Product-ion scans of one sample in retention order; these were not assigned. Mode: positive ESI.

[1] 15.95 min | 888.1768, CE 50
1) 721.428, 25
2) 668.410, 25
3) 129.102, 29
4) 120.081, 45
5) 110.072, 100

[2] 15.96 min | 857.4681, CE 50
1) 726.438, 100
2) 662.419, 97
3) 465.118, 85

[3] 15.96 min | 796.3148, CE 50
1) 4282.475, 100
2) 1554.089, 91

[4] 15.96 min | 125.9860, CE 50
1) 117.597, 56
2) 108.045, 90
3) 84.960, 100
4) 65.451, 55

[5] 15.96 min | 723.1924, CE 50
1) 557.503, 100

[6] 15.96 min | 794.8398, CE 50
1) 753.791, 72
2) 167.630, 61
3) 110.071, 100
4) 86.096, 81

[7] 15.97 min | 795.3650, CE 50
1) 658.380, 54
2) 114.118, 56
3) 110.071, 100
4) 89.740, 50

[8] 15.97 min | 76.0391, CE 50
1) 76.040, 100
2) 65.572, 58
3) 52.076, 49

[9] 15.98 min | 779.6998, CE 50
1) 550.214, 100

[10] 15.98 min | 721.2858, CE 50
1) 721.289, 100
2) 401.418, 50

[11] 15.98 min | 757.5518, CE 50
1) 681.989, 57
2) 654.359, 100
3) 593.334, 58
4) 558.769, 45
5) 553.319, 60

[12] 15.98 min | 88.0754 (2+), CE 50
1) 158.802, 8
2) 119.263, 9
3) 115.765, 10
4) 88.076, 100
5) 84.486, 8
6) 71.049, 8
7) 70.065, 53
8) 43.018, 20
9) 42.294, 9
10) 40.261, 10

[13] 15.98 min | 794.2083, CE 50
1) 427.435, 69
2) 248.416, 72
3) 228.419, 91
4) 211.559, 63
5) 164.266, 71
6) 151.205, 62
7) 111.236, 66
8) 110.071, 100
9) 91.896, 65

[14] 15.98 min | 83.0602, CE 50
1) 83.060, 24
2) 42.034, 100

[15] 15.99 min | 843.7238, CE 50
1) 767.450, 100
2) 758.423, 49
3) 656.371, 49
4) 654.353, 94
5) 467.266, 60
6) 467.188, 50

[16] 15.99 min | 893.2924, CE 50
1) 767.448, 59
2) 654.359, 100
3) 654.069, 50
4) 634.358, 46
5) 494.268, 41

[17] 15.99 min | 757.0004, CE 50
1) 654.359, 100

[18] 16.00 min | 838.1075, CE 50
1) 296.948, 55
2) 274.268, 37
3) 189.845, 42
4) 110.071, 100

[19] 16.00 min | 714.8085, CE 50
1) 602.373, 100
2) 464.219, 98

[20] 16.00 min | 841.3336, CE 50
1) 813.418, 41
2) 772.423, 53
3) 768.448, 67
4) 767.439, 98
5) 749.440, 37
6) 655.359, 38
7) 654.358, 100
8) 637.342, 41
9) 553.312, 44
10) 467.189, 40

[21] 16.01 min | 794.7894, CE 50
1) 246.234, 50
2) 186.262, 63
3) 110.071, 100
4) 94.247, 70
5) 84.081, 63

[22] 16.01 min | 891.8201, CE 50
1) 784.413, 93
2) 427.012, 100

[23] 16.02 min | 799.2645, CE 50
1) 772.940, 48
2) 768.439, 46
3) 767.443, 67
4) 654.355, 100
5) 553.307, 44
6) 521.260, 39

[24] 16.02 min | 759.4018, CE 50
1) 686.370, 68
2) 654.365, 100

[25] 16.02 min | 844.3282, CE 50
1) 772.928, 100
2) 760.421, 77

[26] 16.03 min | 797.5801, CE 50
1) 793.434, 54
2) 768.450, 60
3) 767.440, 86
4) 655.375, 51
5) 654.357, 100
6) 636.838, 64
7) 623.374, 53
8) 553.308, 62

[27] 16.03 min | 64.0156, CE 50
1) 50.451, 84
2) 48.774, 80
3) 47.775, 80
4) 45.222, 81
5) 44.593, 84
6) 42.137, 100

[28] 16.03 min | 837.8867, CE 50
1) 228.425, 44
2) 212.459, 37
3) 110.072, 100
4) 90.763, 33

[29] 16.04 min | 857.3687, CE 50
1) 412.930, 100
2) 407.062, 91

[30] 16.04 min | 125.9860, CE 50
1) 108.044, 100
2) 89.358, 53
3) 84.960, 58
4) 73.190, 60
5) 44.483, 49
6) 43.672, 50

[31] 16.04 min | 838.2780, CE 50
1) 784.696, 27
2) 759.745, 28
3) 242.916, 26
4) 120.081, 33
5) 114.045, 29
6) 110.071, 100

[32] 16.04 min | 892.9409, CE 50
1) 854.460, 64
2) 767.444, 100
3) 654.361, 65
4) 430.344, 50

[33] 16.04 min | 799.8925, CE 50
1) 797.894, 85
2) 767.446, 100
3) 733.313, 62
4) 658.224, 63
5) 612.179, 63

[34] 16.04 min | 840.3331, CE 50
1) 4710.369, 100
2) 4198.205, 96
3) 1039.189, 71

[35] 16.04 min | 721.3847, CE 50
1) 412.764, 100

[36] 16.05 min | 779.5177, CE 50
1) 714.100, 100
2) 567.285, 80

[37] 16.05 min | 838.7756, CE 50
1) 700.750, 15
2) 129.103, 44
3) 120.081, 49
4) 110.071, 100

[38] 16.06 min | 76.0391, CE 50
1) 76.039, 100
2) 52.361, 77

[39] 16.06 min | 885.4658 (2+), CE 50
1) 731.684, 82
2) 658.337, 64
3) 475.043, 70
4) 311.868, 69
5) 299.409, 71
6) 228.426, 100

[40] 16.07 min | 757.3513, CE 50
1) 757.358, 100
2) 754.455, 87
3) 693.392, 52
4) 654.354, 96

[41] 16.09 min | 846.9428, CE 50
1) 785.809, 100
2) 492.337, 78
3) 413.032, 74

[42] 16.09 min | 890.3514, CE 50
1) 820.485, 46
2) 791.406, 41
3) 772.425, 47
4) 768.447, 41
5) 767.447, 97
6) 693.376, 32
7) 654.358, 100
8) 553.301, 43
9) 538.229, 34
10) 400.162, 36

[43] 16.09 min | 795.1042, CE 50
1) 771.344, 100
2) 618.385, 85
3) 575.205, 93

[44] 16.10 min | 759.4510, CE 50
1) 757.758, 80
2) 654.359, 100
3) 541.299, 52
4) 472.649, 59

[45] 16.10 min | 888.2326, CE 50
1) 709.059, 37
2) 314.157, 32
3) 292.970, 38
4) 129.102, 51
5) 120.081, 31
6) 110.072, 100

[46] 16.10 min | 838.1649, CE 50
1) 623.389, 37
2) 309.119, 33
3) 129.102, 46
4) 110.072, 100

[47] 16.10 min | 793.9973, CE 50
1) 162.398, 47
2) 161.544, 42
3) 110.071, 100
4) 86.503, 47

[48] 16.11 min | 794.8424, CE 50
1) 603.511, 90
2) 504.034, 100
3) 482.480, 95
4) 281.774, 88
5) 189.097, 98
6) 143.121, 82
7) 128.133, 82
8) 117.863, 80

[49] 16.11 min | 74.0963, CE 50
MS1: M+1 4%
1) 74.096, 100
2) 46.065, 10

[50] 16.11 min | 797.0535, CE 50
1) 794.781, 48
2) 772.421, 72
3) 767.450, 95
4) 758.426, 40
5) 720.386, 40
6) 693.372, 49
7) 655.358, 46
8) 654.361, 100
9) 553.308, 67
10) 467.189, 40

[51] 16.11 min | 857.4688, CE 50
1) 854.512, 53
2) 790.472, 93
3) 725.931, 100

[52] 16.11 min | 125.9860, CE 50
1) 108.045, 92
2) 84.960, 100
3) 78.643, 51

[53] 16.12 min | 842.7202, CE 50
1) 642.194, 100
2) 419.154, 71

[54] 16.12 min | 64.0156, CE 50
1) 50.607, 89
2) 47.158, 98
3) 44.345, 100

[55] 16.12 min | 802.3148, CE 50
1) 600.139, 100

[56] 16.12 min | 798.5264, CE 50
1) 767.440, 100
2) 404.975, 97

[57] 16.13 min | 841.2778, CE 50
1) 828.433, 26
2) 772.421, 37
3) 768.441, 43
4) 767.440, 100
5) 655.364, 36
6) 654.355, 94
7) 637.331, 33
8) 553.306, 43
9) 524.247, 29
10) 467.190, 34

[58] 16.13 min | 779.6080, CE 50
1) 3108.870, 67
2) 1342.764, 63
3) 913.906, 100
4) 913.522, 63

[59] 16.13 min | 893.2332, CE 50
1) 866.523, 59
2) 767.450, 90
3) 654.361, 100
4) 507.283, 61
5) 484.292, 53

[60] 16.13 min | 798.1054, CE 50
1) 451.221, 100

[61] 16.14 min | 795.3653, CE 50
1) 770.695, 78
2) 429.688, 79
3) 267.262, 76
4) 251.314, 75
5) 203.262, 77
6) 129.103, 83
7) 110.072, 100
8) 94.120, 74
9) 90.878, 77
10) 84.081, 81

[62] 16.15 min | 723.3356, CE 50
1) 470.947, 100

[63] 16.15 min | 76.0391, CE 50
1) 76.039, 100
2) 63.235, 48
3) 61.895, 52
4) 51.873, 54

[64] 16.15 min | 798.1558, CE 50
1) 539.763, 100

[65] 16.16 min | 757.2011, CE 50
1) 688.822, 62
2) 654.357, 100

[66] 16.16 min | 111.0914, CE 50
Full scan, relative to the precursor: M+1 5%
1) 111.092, 100
2) 70.065, 20

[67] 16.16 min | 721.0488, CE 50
1) 699.371, 100

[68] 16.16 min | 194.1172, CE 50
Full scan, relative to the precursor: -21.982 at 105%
1) 194.118, 65
2) 135.044, 100
3) 123.888, 13
4) 107.049, 28
5) 58.065, 29

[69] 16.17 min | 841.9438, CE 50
1) 822.416, 38
2) 772.439, 26
3) 768.447, 36
4) 767.451, 57
5) 747.410, 29
6) 697.353, 24
7) 655.359, 39
8) 654.361, 100
9) 554.280, 32
10) 553.307, 27

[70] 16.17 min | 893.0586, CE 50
1) 772.427, 43
2) 767.452, 100
3) 654.357, 73
4) 553.306, 34
5) 493.277, 43
6) 476.837, 36
7) 427.921, 32

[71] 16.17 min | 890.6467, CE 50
1) 866.512, 37
2) 820.485, 34
3) 813.420, 37
4) 768.448, 49
5) 767.437, 99
6) 749.445, 31
7) 655.359, 37
8) 654.356, 100
9) 553.310, 48
10) 467.188, 37

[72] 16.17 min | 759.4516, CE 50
1) 3005.448, 58
2) 1356.911, 50
3) 1140.362, 48
4) 1054.592, 100
5) 878.966, 43
6) 841.446, 46
7) 768.436, 54

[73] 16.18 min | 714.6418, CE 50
1) 470.242, 100

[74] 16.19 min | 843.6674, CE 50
1) 772.425, 44
2) 767.441, 100
3) 749.443, 41
4) 717.229, 37
5) 654.361, 70

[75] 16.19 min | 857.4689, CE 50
1) 854.015, 100
2) 725.930, 78

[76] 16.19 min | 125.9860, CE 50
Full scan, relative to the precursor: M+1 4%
1) 109.519, 52
2) 108.045, 77
3) 93.498, 56
4) 84.960, 100
5) 61.330, 53
6) 51.192, 63

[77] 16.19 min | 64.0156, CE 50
1) 44.370, 78
2) 44.332, 100
3) 43.388, 82
4) 40.500, 80

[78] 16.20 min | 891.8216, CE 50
1) 709.890, 100
2) 654.044, 84

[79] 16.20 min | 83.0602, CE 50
1) 83.060, 24
2) 42.034, 100

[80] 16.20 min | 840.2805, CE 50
1) 3233.977, 100
2) 1451.646, 92
3) 891.067, 66

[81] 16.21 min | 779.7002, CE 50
1) 777.801, 100
2) 550.217, 82
3) 540.072, 75
4) 432.918, 81

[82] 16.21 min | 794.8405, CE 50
1) 545.224, 79
2) 228.430, 100
3) 133.143, 92
4) 104.284, 75

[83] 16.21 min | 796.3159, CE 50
1) 654.353, 100
2) 420.068, 89

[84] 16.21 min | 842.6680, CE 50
1) 811.896, 83
2) 767.434, 100

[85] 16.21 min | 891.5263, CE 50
1) 767.448, 75
2) 668.576, 36
3) 655.359, 57
4) 654.353, 100
5) 553.293, 49

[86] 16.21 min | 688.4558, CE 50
1) 500.491, 30
2) 337.826, 33
3) 129.101, 28
4) 120.081, 52
5) 110.071, 100
6) 101.126, 29
7) 86.096, 61
8) 84.081, 72
9) 83.060, 36

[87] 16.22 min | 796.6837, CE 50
1) 693.375, 71
2) 654.365, 95
3) 553.306, 100
4) 513.243, 68

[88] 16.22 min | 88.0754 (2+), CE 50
1) 151.654, 8
2) 116.880, 8
3) 88.076, 100
4) 77.742, 8
5) 70.065, 60
6) 43.054, 10
7) 43.018, 22

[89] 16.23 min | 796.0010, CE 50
1) 452.272, 36
2) 129.102, 40
3) 110.072, 100
4) 84.081, 56

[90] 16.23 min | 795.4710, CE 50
1) 697.339, 66
2) 415.113, 68
3) 296.233, 64
4) 261.181, 62
5) 110.071, 100
6) 108.010, 71

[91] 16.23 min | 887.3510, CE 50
1) 561.377, 26
2) 548.664, 27
3) 145.823, 28
4) 129.103, 39
5) 120.081, 36
6) 110.072, 100

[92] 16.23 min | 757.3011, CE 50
1) 728.409, 75
2) 654.368, 100

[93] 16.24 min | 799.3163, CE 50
1) 767.446, 100
2) 726.394, 43
3) 683.391, 39
4) 654.355, 88
5) 612.379, 40
6) 467.182, 44

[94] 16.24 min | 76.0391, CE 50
1) 76.039, 100

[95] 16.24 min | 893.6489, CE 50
1) 807.431, 57
2) 767.440, 100
3) 654.358, 87
4) 637.321, 53

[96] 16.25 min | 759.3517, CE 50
1) 548.898, 100

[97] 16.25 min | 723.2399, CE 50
1) 719.650, 86
2) 509.750, 100

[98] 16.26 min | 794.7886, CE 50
1) 559.206, 77
2) 366.861, 81
3) 193.015, 63
4) 192.774, 66
5) 120.930, 70
6) 84.081, 100

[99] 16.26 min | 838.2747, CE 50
1) 150.651, 43
2) 120.082, 53
3) 110.071, 100

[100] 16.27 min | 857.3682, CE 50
1) 789.987, 100
2) 686.143, 65
3) 442.239, 60

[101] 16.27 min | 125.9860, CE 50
1) 123.666, 47
2) 108.044, 79
3) 84.960, 100

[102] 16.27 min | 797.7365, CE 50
1) 773.415, 70
2) 772.419, 54
3) 767.452, 64
4) 758.091, 56
5) 654.360, 100
6) 553.304, 70
7) 419.332, 52

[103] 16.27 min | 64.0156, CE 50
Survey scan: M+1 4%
1) 50.336, 100

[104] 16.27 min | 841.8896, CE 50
1) 772.417, 41
2) 768.449, 50
3) 767.444, 97
4) 708.346, 42
5) 655.359, 49
6) 654.357, 100
7) 636.839, 49
8) 553.311, 62
9) 479.281, 41
10) 466.279, 49

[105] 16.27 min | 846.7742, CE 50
1) 846.775, 100
2) 654.362, 74

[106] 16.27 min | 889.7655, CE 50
1) 561.729, 91
2) 514.709, 85
3) 470.736, 100

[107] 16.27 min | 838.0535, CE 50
1) 764.442, 66
2) 262.109, 65
3) 120.080, 59
4) 110.072, 100

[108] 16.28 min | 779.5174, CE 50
1) 752.632, 91
2) 576.773, 92
3) 542.322, 100

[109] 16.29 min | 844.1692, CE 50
1) 842.222, 74
2) 634.335, 66
3) 553.308, 100

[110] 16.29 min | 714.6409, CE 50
1) 652.935, 100

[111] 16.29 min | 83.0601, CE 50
1) 83.060, 26
2) 42.034, 100

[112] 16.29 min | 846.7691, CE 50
1) 511.122, 100

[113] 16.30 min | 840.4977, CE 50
1) 696.381, 100
2) 567.432, 90

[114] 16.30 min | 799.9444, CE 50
1) 775.425, 83
2) 654.359, 100
3) 641.105, 64
4) 537.846, 66
5) 413.911, 60

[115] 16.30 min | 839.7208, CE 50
1) 640.092, 19
2) 501.056, 17
3) 448.216, 23
4) 238.125, 18
5) 129.103, 49
6) 120.081, 28
7) 113.017, 22
8) 110.072, 100
9) 100.010, 19

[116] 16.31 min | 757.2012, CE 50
1) 655.346, 55
2) 654.359, 100
3) 617.209, 52
4) 538.221, 59
5) 536.280, 59
6) 403.790, 53

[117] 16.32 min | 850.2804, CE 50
1) 1815.117, 100
2) 995.274, 89
3) 850.395, 95

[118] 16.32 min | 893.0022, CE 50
1) 767.449, 100
2) 654.356, 76
3) 503.267, 37
4) 410.944, 33

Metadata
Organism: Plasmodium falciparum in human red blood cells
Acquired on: Thermo Orbitrap Exploris 240
Health: infected
Strain: PfD7-GFP
Time: 8 h
Material: red blood cells
Dose: 41 µM
Run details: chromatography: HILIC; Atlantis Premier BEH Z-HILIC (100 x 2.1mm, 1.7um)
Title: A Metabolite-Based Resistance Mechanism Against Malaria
